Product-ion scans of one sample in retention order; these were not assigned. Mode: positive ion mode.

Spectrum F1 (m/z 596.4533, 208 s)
561.485[999]
88.112[840]
543.486[802]
579.499[579]
525.466[363]
579.465[154]
515.481[135]
543.455[128]
489.039[101]
561.120[65]

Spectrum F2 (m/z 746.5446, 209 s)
746.542[999]
177.091[129]
356.353[122]
413.264[49]
547.312[37]
133.064[13]
356.295[12]
221.117[6]

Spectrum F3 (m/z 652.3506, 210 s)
652.355[999]
88.113[159]
368.275[58]
592.233[47]
367.269[40]
592.402[28]
261.116[26]
635.305[17]
592.175[14]
261.103[12]

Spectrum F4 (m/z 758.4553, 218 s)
758.445[999]
184.071[172]
88.113[88]
281.055[20]
413.266[20]
676.252[20]
676.296[16]
341.017[14]
740.485[13]
696.197[13]

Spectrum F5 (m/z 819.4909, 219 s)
742.442[999]
819.490[430]
429.242[129]
524.275[87]
219.173[70]
306.107[54]

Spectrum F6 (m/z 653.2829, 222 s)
653.282[999]
597.218[265]
541.154[119]
636.330[106]
329.096[23]
409.063[23]
580.267[18]
353.000[11]
485.093[9]

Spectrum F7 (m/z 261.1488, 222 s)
201.058[999]
98.976[823]
141.041[687]
159.032[547]
244.118[310]
200.978[281]
205.129[252]
140.003[235]
99.981[176]
88.114[165]

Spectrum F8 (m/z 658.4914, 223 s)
658.488[999]
177.090[254]
459.259[60]
133.064[18]
656.382[16]
268.129[10]

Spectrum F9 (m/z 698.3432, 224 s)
638.158[999]
698.344[758]
594.163[168]
521.142[132]
653.272[90]
653.292[66]
681.276[51]
541.167[41]
656.149[35]
657.315[30]

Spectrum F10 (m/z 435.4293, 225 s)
435.428[999]
100.112[987]
88.113[193]
375.271[101]
352.157[65]
352.172[65]
417.375[53]
400.326[52]
375.303[51]
83.090[50]

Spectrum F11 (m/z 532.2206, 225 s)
532.223[999]
417.157[653]
147.020[105]
361.101[56]
305.030[51]
515.359[46]
165.032[44]
335.191[35]
147.117[33]
215.084[32]

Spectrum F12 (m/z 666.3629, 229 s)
666.370[999]
88.113[159]
649.333[41]
413.269[35]
184.072[35]
604.197[29]
606.223[25]
649.300[24]
623.166[20]
613.494[20]

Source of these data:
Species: Rattus norvegicus
Study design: Plasma metabolomics of rats selected for high or low response to training (HRT, LRT) or high or low intrinsic running capacity (HCR, LCR). Aged rats were trained or left untrained, and young, mature and old animals were compared.
Time: 106 week of age
Strain: low responder to training (LRT)
Sex: Female
Method: RP LC-QTOF
Material: plasma
Treatment: untrained control
Dataset: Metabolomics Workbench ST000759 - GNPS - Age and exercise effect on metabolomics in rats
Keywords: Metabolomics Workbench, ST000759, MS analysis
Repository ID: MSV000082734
